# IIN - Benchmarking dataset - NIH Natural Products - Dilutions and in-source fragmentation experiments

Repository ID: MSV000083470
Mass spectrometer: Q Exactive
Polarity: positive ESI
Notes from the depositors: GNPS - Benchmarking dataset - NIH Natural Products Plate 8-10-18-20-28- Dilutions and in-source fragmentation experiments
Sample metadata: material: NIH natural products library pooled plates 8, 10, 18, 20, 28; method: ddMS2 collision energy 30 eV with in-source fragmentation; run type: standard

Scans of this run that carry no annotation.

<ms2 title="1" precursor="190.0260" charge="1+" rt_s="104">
<mass>66.0469 78.0466 81.0336 105.0335 106.0413 134.0362 162.0312 178.0264 190.0260</mass>
<I>6 45 4 18 24 100 53 4 47</I>
</ms2>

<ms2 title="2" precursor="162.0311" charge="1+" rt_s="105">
<mass>78.0466 81.0337 105.0335 106.0413 134.0361 162.0311</mass>
<I>100 5 41 42 69 90</I>
</ms2>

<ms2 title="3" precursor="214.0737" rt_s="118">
<mass>91.8655 159.0677 174.0553 185.0713 199.0502 199.0808 214.0737</mass>
<I>1 3 4 3 14 2 100</I>
</ms2>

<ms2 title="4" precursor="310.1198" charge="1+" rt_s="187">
<mass>74.9384 235.0767 263.0703 267.1013 279.1006 295.0964 310.1197</mass>
<I>4 5 5 17 7 68 100</I>
</ms2>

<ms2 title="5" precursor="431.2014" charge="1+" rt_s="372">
<mass>229.0811 247.0915 431.2011</mass>
<I>27 100 54</I>
</ms2>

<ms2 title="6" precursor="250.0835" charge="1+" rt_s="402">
<mass>83.0129 179.0342 181.0496 194.0564 203.0336 207.0657 218.0597 232.0750 235.0601 250.0831</mass>
<I>16 11 7 8 17 8 4 3 100 63</I>
</ms2>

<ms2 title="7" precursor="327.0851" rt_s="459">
<mass>78.0266 87.9680 227.0706 267.0645 325.0717 327.0864</mass>
<I>4 4 21 6 14 100</I>
</ms2>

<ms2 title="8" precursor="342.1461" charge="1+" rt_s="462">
<mass>239.1074 256.1093 267.1011 268.1092 284.0748 284.1044 296.1034 299.1278 309.1113 311.1614 312.0999 327.1227 342.1459</mass>
<I>4 3 5 7 3 46 10 44 4 3 13 91 100</I>
</ms2>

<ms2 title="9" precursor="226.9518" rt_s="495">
<mass>90.9767 158.9639 171.0801 184.0516 185.0592 199.0755</mass>
<I>100 6 4 5 5 17</I>
</ms2>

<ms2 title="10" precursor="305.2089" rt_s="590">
<mass>64.9778 168.9359 219.1357 253.9241 305.2089</mass>
<I>7 12 66 4 100</I>
</ms2>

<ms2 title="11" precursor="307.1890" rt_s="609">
<mass>107.0853 109.0650 121.1014 123.0802 133.1013 149.0956 161.0961 298.2679 307.1884</mass>
<I>6 5 8 7 12 6 7 5 100</I>
</ms2>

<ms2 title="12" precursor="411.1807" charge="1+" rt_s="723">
<mass>71.0857 99.0805 312.0985 313.1071 411.1808</mass>
<I>12 4 15 18 100</I>
</ms2>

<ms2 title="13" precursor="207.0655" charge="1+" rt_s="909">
<mass>165.0184 179.0341 183.0290 207.0654</mass>
<I>28 3 34 100</I>
</ms2>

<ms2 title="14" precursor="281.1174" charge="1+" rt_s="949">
<mass>64.9778 73.0471 91.0577 151.1017 165.0695 191.0853 208.0881 223.1109 236.0838 249.0916 251.1063 265.0207 266.9992 281.1169</mass>
<I>6 3 4 2 3 3 8 4 3 4 7 3 8 100</I>
</ms2>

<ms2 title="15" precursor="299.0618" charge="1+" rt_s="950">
<mass>66.0557 270.0231 281.0529 283.0314 299.0621</mass>
<I>6 7 12 19 100</I>
</ms2>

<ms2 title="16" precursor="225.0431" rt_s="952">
<mass>63.8890 95.0294 102.0548 183.8006 225.0428</mass>
<I>4 4 5 4 100</I>
</ms2>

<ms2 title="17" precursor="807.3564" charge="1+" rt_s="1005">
<mass>82.9170 135.0417 247.0944 252.2097 282.2808 359.1478 384.2789 471.1982 571.8241</mass>
<I>5 81 100 6 8 52 6 21 6</I>
</ms2>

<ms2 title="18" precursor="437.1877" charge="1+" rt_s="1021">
<mass>90.9766 301.2115 369.1963 383.3115 437.1922</mass>
<I>54 100 6 5 19</I>
</ms2>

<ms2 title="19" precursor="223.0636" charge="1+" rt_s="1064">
<mass>50.9104 66.0873 73.0474 91.0573 100.0959 114.9174 198.0192 207.0327 209.0120 223.0638</mass>
<I>4 5 6 9 5 4 5 13 10 100</I>
</ms2>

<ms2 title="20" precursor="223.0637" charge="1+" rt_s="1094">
<mass>63.9658 87.2454 112.3259 140.3193 164.7498 223.0636</mass>
<I>10 10 11 12 12 100</I>
</ms2>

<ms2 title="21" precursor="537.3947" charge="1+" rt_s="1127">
<mass>74.8748 130.0283 142.9111 243.7461 281.2952 282.2788 299.3050 334.2124 363.1306 402.2197 537.3951</mass>
<I>4 5 5 5 12 50 9 6 5 5 100</I>
</ms2>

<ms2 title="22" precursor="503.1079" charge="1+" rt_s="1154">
<mass>69.9384 73.0472 91.0576 112.9005 148.0616 149.0448 167.0557 189.8835 221.0837 239.0954 281.0509 283.0302 299.0620 344.9764 359.0283 415.0393</mass>
<I>4 20 74 5 5 35 99 5 11 17 12 9 100 28 15 10</I>
</ms2>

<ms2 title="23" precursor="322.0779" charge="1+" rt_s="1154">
<mass>266.9980 281.0511 283.0306 299.0620</mass>
<I>3 12 15 100</I>
</ms2>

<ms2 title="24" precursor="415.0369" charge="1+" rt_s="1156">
<mass>73.0471 91.0574 93.0366 344.9765 415.0372</mass>
<I>30 100 5 59 26</I>
</ms2>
